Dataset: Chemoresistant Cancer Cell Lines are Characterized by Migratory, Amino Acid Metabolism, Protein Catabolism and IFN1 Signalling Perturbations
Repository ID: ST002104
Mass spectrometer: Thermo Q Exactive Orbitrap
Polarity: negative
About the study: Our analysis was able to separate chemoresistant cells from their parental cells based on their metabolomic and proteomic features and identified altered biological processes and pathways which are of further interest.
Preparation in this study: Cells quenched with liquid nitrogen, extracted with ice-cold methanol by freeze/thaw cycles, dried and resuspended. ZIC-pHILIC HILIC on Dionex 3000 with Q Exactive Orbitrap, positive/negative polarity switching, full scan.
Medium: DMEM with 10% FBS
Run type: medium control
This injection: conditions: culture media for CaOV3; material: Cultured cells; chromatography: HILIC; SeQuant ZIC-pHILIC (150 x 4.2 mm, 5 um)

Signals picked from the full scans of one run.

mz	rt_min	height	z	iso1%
292.8010	30.75	2.5e5	-	-
98.9302	30.75	1.8e5	-	-
209.8374	30.75	1.7e5	-	-
292.0101	30.76	2.0e5	-	-
205.7951	30.78	2.1e5	-	-
203.7972	30.78	1.9e5	-	-
322.7181	30.81	1.8e5	-	-
222.8036	30.84	1.7e5	-	-
322.7577	30.90	2.0e5	-	-
225.1490	30.90	1.9e5	-	-
105.9320	30.90	1.7e5	-	-
406.7006	30.90	1.7e5	-	-
205.8479	30.92	4.7e5	-	-
319.7600	30.98	2.5e5	-	-
131.0346	30.98	1.9e5	-	-
572.5242	30.99	1.8e5	-	-
292.0101	31.02	2.6e5	-	-
488.5977	31.04	2.2e5	-	-
89.0242	31.05	1.7e6	-	-
205.7994	31.10	3.6e5	-	-
294.7086	31.10	2.7e5	-	-
292.8010	31.11	3.1e5	-	-
186.8308	31.20	1.9e5	-	-
205.8056	31.22	2.8e5	-	-
481.6572	31.23	3.0e5	-	-
215.8356	31.28	2.3e5	-	-
205.8000	31.28	1.7e5	-	-
205.8479	31.30	3.6e5	-	-
203.8026	31.36	1.8e5	-	-
390.6999	31.37	1.8e5	-	-
138.9260	31.39	1.8e5	-	-
232.8510	31.45	2.3e5	-	-
123.8968	31.46	1.9e5	-	-
205.8673	31.48	6.3e5	-	-
205.7992	31.48	3.7e5	-	-
203.8018	31.48	2.7e5	-	-
294.7090	31.48	2.5e5	-	-
572.5257	31.48	1.9e5	-	-
292.0102	31.48	1.9e5	-	-
212.7894	31.48	1.7e5	-	-
327.6888	31.48	1.7e5	-	-
154.0869	31.49	1.8e5	-	-
89.0242	31.57	1.8e6	-	-
205.8479	31.58	4.2e5	-	-
203.8082	31.58	2.2e5	-	-
430.5580	31.58	1.8e5	-	-
203.8184	31.60	2.8e5	-	-
205.8056	31.61	2.5e5	-	-
432.5552	31.61	2.0e5	-	-
311.7358	31.61	1.9e5	-	-
188.8287	31.63	1.8e5	-	-
212.8445	31.63	1.7e5	-	-
205.7941	31.64	2.9e5	-	-
203.7968	31.64	2.4e5	-	-
371.9428	31.64	2.0e5	-	-
123.8967	31.64	1.9e5	-	-
186.8713	31.66	1.8e5	-	-
214.8593	31.69	2.0e5	-	-
121.0404	31.70	2.0e5	-	-
319.7601	31.72	2.1e5	-	-
188.8694	31.75	1.8e5	-	-
222.8036	31.78	2.0e5	-	-
232.8512	31.78	1.9e5	-	-
116.8940	31.80	1.7e5	-	-
294.7370	31.81	2.5e5	-	-
248.8190	31.81	2.0e5	-	-
294.7096	31.84	2.3e5	-	-
321.7577	31.92	1.7e5	-	-
